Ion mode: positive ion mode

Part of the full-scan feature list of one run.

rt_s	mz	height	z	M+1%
666	337.287	2.5e1	-	-
666	558.191	1.2e1	-	-
666	111.991	1.0e1	-	-
666	103.963	5.1e0	-	-
666	112.523	1.6e1	-	-
666	101.076	1.3e1	-	-
667	184.992	2.5e1	-	-
667	635.221	2.2e1	-	-
667	100.515	2.1e1	-	-
668	561.274	2.3e1	-	-
668	601.301	9.7e0	-	-
668	144.985	8.1e0	-	-
668	159.977	1.0e1	-	-
669	580.299	3.0e1	-	-
669	130.016	7.4e0	-	-
669	636.227	7.1e0	-	-
669	102.036	6.1e0	-	-
669	115.970	2.2e1	-	-
669	201.013	1.8e1	-	-
669	487.259	1.7e1	-	-
670	241.895	1.6e1	-	-
670	141.003	1.4e1	-	-
671	143.967	3.0e1	-	-
671	102.100	1.2e1	-	-
671	112.973	1.2e1	-	-
672	158.969	3.7e1	-	-
672	494.323	1.0e1	-	-
673	392.206	5.1e0	-	-
673	452.248	2.5e1	-	-
673	144.990	6.1e0	-	-
674	102.095	1.3e1	-	-
674	497.312	1.2e1	-	-
674	117.969	6.3e0	-	-
674	542.331	1.2e1	-	-
674	287.142	7.1e0	-	-
676	353.282	4.5e1	-	-
676	140.998	1.4e1	-	-
676	100.014	1.2e1	-	-
676	532.366	1.0e1	-	-
676	353.276	4.6e1	-	-
676	635.209	2.3e1	-	-
676	482.334	1.4e1	-	-
677	139.992	3.4e1	-	-
677	158.006	9.5e0	-	-
677	601.284	8.1e0	-	-
678	494.326	8.7e0	-	-
678	223.992	8.1e0	-	-
678	275.215	7.1e0	-	-
679	259.214	2.0e1	-	-
679	490.270	5.1e0	-	-
679	452.245	1.6e1	-	-
679	165.994	8.7e0	-	-
680	115.970	2.5e1	-	-
681	143.969	2.5e1	-	-
681	261.233	1.0e1	-	-
681	507.282	3.1e1	-	-
681	354.283	1.4e1	-	-
681	101.073	1.3e1	-	-
681	111.987	1.0e1	-	-
681	500.297	9.1e0	-	-
681	638.215	5.1e0	-	-
682	982.586	1.3e1	-	-
682	481.342	1.1e1	-	-
683	559.185	1.0e1	-	-
684	635.223	2.8e1	-	-
684	287.639	2.0e1	-	-
684	113.018	1.5e1	-	-
684	110.025	2.4e1	-	-
684	619.270	2.1e1	-	-
684	128.960	2.1e1	-	-
684	632.221	2.1e1	-	-
684	240.110	1.3e1	-	-
684	596.336	1.3e1	-	-
685	998.670	9.1e0	-	-
685	543.338	9.1e0	-	-
685	532.223	7.1e0	-	-
685	637.204	1.4e1	-	-
686	412.217	3.2e1	-	-
686	124.959	6.1e0	-	-
687	452.251	4.3e1	-	-
687	632.214	1.9e1	-	-
687	508.282	8.1e0	-	-
687	110.527	5.1e0	-	-
687	489.272	1.5e1	-	-
687	548.303	1.1e1	-	-
687	154.971	6.9e0	-	-
687	241.201	6.1e0	-	-
688	115.967	2.3e1	-	-
688	245.886	8.1e0	-	-
689	560.395	2.2e1	-	-
689	471.165	1.7e1	-	-
689	354.286	4.2e1	-	-
689	573.242	6.1e0	-	-
690	523.302	3.0e1	-	-
690	155.004	2.5e1	-	-
690	497.311	2.3e1	-	-
690	568.240	1.7e1	-	-
690	201.013	1.6e1	-	-
690	569.247	1.8e1	-	-
690	653.237	1.0e1	-	-
690	229.155	1.0e1	-	-
691	184.993	2.5e1	-	-
691	145.963	1.1e1	-	-
691	507.285	2.6e1	-	-
691	473.182	1.1e1	-	-
692	111.526	2.8e1	-	-
692	580.298	2.6e1	-	-
692	128.955	1.7e1	-	-
692	110.522	5.4e0	-	-
692	452.257	2.8e1	-	-
692	287.639	1.8e1	-	-
692	598.323	1.0e1	-	-
692	101.013	7.1e0	-	-
693	538.311	2.4e1	-	-
693	165.998	9.5e0	-	-
694	469.252	4.2e1	-	-
694	140.999	1.9e1	-	-
694	619.281	1.9e1	-	-
694	471.281	6.1e0	-	-
694	597.326	3.5e1	-	-
694	546.365	1.4e1	-	-
694	560.184	1.1e1	-	-
695	507.278	2.1e1	-	-
695	992.618	6.1e0	-	-
695	489.272	2.1e1	-	-
695	505.265	1.9e1	-	-
695	576.260	8.1e0	-	-
695	114.021	4.7e0	-	-
696	488.251	2.6e1	-	-
696	155.001	2.2e1	-	-
696	112.524	1.4e1	-	-
696	534.213	6.1e0	-	-
696	333.253	3.8e1	-	-
696	480.307	2.2e1	-	-
696	101.078	1.3e1	-	-
696	156.996	1.1e1	-	-
696	500.285	9.1e0	-	-
696	140.964	8.1e0	-	-
697	138.973	5.1e0	-	-
698	128.959	2.4e1	-	-
698	102.097	1.4e1	-	-
698	581.301	1.2e1	-	-
698	144.990	8.2e0	-	-
698	101.511	8.1e0	-	-
699	139.997	3.6e1	-	-
699	143.969	2.8e1	-	-
699	201.011	1.7e1	-	-
699	309.225	1.1e1	-	-
700	130.972	1.9e1	-	-
700	412.219	1.3e1	-	-
700	287.141	5.1e0	-	-
700	111.528	2.6e1	-	-
700	140.999	2.6e1	-	-
700	597.316	2.1e1	-	-
701	537.319	3.1e1	-	-
701	507.286	2.2e1	-	-
701	619.272	1.1e1	-	-
702	110.022	3.6e1	-	-
702	241.894	1.2e1	-	-
702	169.987	8.5e0	-	-
702	529.260	8.1e0	-	-
702	185.992	7.1e0	-	-
702	110.524	5.1e0	-	-
703	158.967	3.7e1	-	-
703	280.245	2.1e1	-	-
703	100.512	3.5e1	-	-
703	156.998	1.7e1	-	-
703	145.960	1.3e1	-	-
703	271.075	5.0e0	-	-
704	128.956	2.4e1	-	-
704	523.299	2.2e1	-	-
704	111.987	1.0e1	-	-
704	140.964	8.1e0	-	-
704	102.133	6.1e0	-	-
704	494.318	5.1e0	-	-
704	111.523	2.6e1	-	-
704	112.525	2.0e1	-	-
704	100.018	1.4e1	-	-
704	407.191	5.1e0	-	-
705	143.967	2.6e1	-	-
705	101.012	6.1e0	-	-
705	117.971	7.2e0	-	-
706	489.273	4.3e1	-	-
706	284.928	5.1e0	-	-
707	507.279	2.4e1	-	-
707	579.309	1.6e1	-	-
707	471.265	1.6e1	-	-
707	125.974	1.2e1	-	-
707	140.956	6.3e0	-	-
707	101.512	7.1e0	-	-
708	112.518	1.4e1	-	-
708	146.981	5.1e0	-	-
708	141.003	1.3e1	-	-
709	459.324	4.9e0	-	-
709	201.012	1.6e1	-	-
709	145.966	1.4e1	-	-
709	142.010	6.1e0	-	-
710	139.994	4.3e1	-	-
710	490.265	9.1e0	-	-
710	114.974	8.1e0	-	-
710	101.068	8.1e0	-	-
711	169.989	9.1e0	-	-
711	178.997	7.1e0	-	-
711	186.982	3.3e1	-	-
711	112.967	1.2e1	-	-
711	144.996	5.1e0	-	-
712	111.525	3.2e1	-	-
712	154.968	1.2e1	-	-
712	110.526	4.7e0	-	-
713	241.898	2.0e1	-	-
713	130.975	1.2e1	-	-
713	478.295	8.1e0	-	-
713	101.512	6.1e0	-	-
714	143.967	3.2e1	-	-
714	100.015	1.5e1	-	-
714	144.988	9.5e0	-	-
714	499.412	6.1e0	-	-
715	158.011	8.1e0	-	-
715	489.344	3.5e1	-	-
715	503.359	6.1e0	-	-
716	313.247	3.5e1	-	-
716	498.397	2.8e1	-	-
716	371.289	1.0e1	-	-
716	114.022	8.1e0	-	-
716	507.287	1.7e1	-	-
716	481.387	8.1e0	-	-
716	442.371	8.1e0	-	-
717	616.482	1.1e1	-	-
717	101.015	7.1e0	-	-
717	138.970	5.1e0	-	-
717	291.260	3.6e1	-	-
717	155.003	2.5e1	-	-
717	367.338	1.6e1	-	-
717	130.967	1.2e1	-	-
717	156.994	1.1e1	-	-
717	102.098	1.0e1	-	-
717	313.909	7.1e0	-	-
718	115.973	2.6e1	-	-
718	352.316	1.9e1	-	-
718	113.972	3.9e1	-	-
718	467.371	2.4e1	-	-
718	241.892	1.7e1	-	-
718	165.994	1.5e1	-	-
719	468.393	3.0e1	-	-
719	471.264	1.3e1	-	-
719	512.432	9.6e0	-	-
720	186.978	3.1e1	-	-
720	117.965	1.5e1	-	-
720	101.073	9.1e0	-	-
720	456.298	9.1e0	-	-
720	579.300	4.2e1	-	-
720	423.339	3.1e1	-	-
720	101.013	6.0e0	-	-
721	528.423	3.5e1	-	-
721	243.889	1.6e1	-	-
721	650.226	6.1e0	-	-
721	397.354	2.1e1	-	-
721	143.003	1.1e1	-	-
721	503.371	1.1e1	-	-
722	110.023	3.6e1	-	-
722	322.304	2.1e1	-	-
722	155.009	1.2e1	-	-
722	241.895	2.1e1	-	-
722	459.334	1.3e1	-	-
722	101.079	1.0e1	-	-
722	337.275	9.6e0	-	-
723	402.296	2.0e1	-	-
723	161.105	9.1e0	-	-
724	182.983	3.6e1	-	-
724	371.283	2.4e1	-	-
724	100.967	7.1e0	-	-
724	151.104	5.1e0	-	-
725	415.315	4.0e1	1	28
725	336.300	2.6e1	-	-
725	112.521	2.1e1	-	-
725	158.966	3.2e1	-	-
725	297.155	7.1e0	-	-
725	460.339	6.1e0	-	-
726	111.526	3.4e1	-	-
726	576.412	1.4e1	-	-
726	313.246	2.7e1	-	-
726	402.296	2.0e1	-	-
726	114.019	6.1e0	-	-
727	371.288	2.9e1	-	-
727	459.337	1.9e1	-	-
727	305.276	1.4e1	-	-
727	424.370	4.5e1	-	-
727	410.358	4.4e1	-	-
727	415.308	3.4e1	-	-
727	437.362	9.9e0	-	-
727	138.980	7.3e0	-	-
728	142.993	1.0e1	-	-
728	272.884	7.9e0	-	-
728	523.363	4.3e1	-	-
729	107.076	9.8e0	-	-
729	458.368	8.1e0	-	-
729	184.994	3.9e1	-	-
729	163.996	7.1e0	-	-
730	445.325	4.6e1	-	-
730	145.960	2.1e1	-	-
730	159.976	1.1e1	-	-
730	154.971	1.7e1	-	-
730	102.092	1.1e1	-	-
731	158.969	3.0e1	-	-
731	423.345	2.6e1	-	-
731	416.322	1.1e1	-	-
732	113.970	3.9e1	-	-
732	243.895	1.5e1	-	-
733	145.953	1.9e1	-	-
733	137.974	9.5e0	-	-
734	523.365	3.2e1	-	-
734	371.282	2.5e1	-	-
734	313.910	1.0e1	-	-
734	101.512	9.1e0	-	-
734	580.301	9.1e0	-	-
734	112.979	7.1e0	-	-
735	141.001	3.3e1	-	-
735	100.016	1.5e1	-	-
735	128.957	1.7e1	-	-
735	144.993	8.1e0	-	-
735	163.993	5.1e0	-	-
736	125.969	7.8e0	-	-
737	354.939	5.4e0	-	-
737	114.022	5.1e0	-	-
737	579.302	2.4e1	-	-
738	115.971	3.2e1	-	-
738	598.295	5.8e0	-	-
738	185.995	8.1e0	-	-
739	111.524	4.0e1	-	-
739	110.020	2.7e1	-	-
739	101.075	1.4e1	-	-
739	112.964	6.1e0	-	-
741	241.899	2.0e1	-	-
741	154.996	2.0e1	-	-
742	286.905	6.1e0	-	-
742	128.954	1.4e1	-	-
743	114.018	6.1e0	-	-
743	600.496	1.3e1	-	-
744	480.329	2.1e1	-	-
744	155.973	8.1e0	-	-
744	126.976	7.1e0	-	-
744	102.511	5.1e0	-	-
744	102.016	5.1e0	-	-
744	243.890	1.7e1	-	-
744	153.963	1.2e1	-	-
745	143.963	3.8e1	-	-
745	205.202	6.1e0	-	-
745	350.324	5.1e0	-	-
745	159.976	5.1e0	-	-
745	137.969	1.1e1	-	-
745	138.980	9.5e0	-	-
745	100.964	5.0e0	-	-
746	142.996	1.5e1	-	-
746	139.996	4.3e1	-	-
746	112.094	5.1e0	-	-
747	165.993	1.9e1	-	-
747	313.929	1.2e1	-	-
747	242.901	8.1e0	-	-
748	143.967	4.1e1	-	-
748	154.978	1.8e1	-	-
748	102.132	9.1e0	-	-
749	243.891	1.6e1	-	-
750	128.957	1.8e1	-	-
750	240.891	5.1e0	-	-
750	101.076	1.6e1	-	-
750	138.977	1.4e1	-	-
751	223.994	1.8e1	-	-
751	512.426	3.5e1	-	-
751	149.030	2.9e1	-	-
752	165.990	2.3e1	-	-
752	100.017	1.3e1	-	-
752	130.971	1.2e1	-	-
752	258.903	1.0e1	-	-
752	102.095	9.8e0	-	-
752	141.000	2.9e1	-	-
752	243.896	2.2e1	-	-
752	107.072	7.1e0	-	-
753	110.525	5.4e0	-	-
753	169.990	5.1e0	-	-
754	165.994	1.9e1	-	-
754	178.996	9.1e0	-	-
754	102.097	7.1e0	-	-
754	354.955	6.1e0	-	-
754	158.013	5.1e0	-	-
755	101.964	7.8e0	-	-
755	482.421	1.0e1	-	-
755	282.922	7.1e0	-	-
756	241.898	2.2e1	-	-
756	114.976	6.1e0	-	-
757	182.977	3.7e1	-	-
757	100.014	1.0e1	-	-
757	102.510	8.1e0	-	-
757	149.962	6.8e0	-	-
757	600.455	5.1e0	-	-
757	128.963	1.4e1	-	-
757	600.480	8.1e0	-	-
758	113.019	3.1e1	-	-
758	112.960	6.1e0	-	-
758	101.073	1.7e1	-	-
758	144.992	1.2e1	-	-
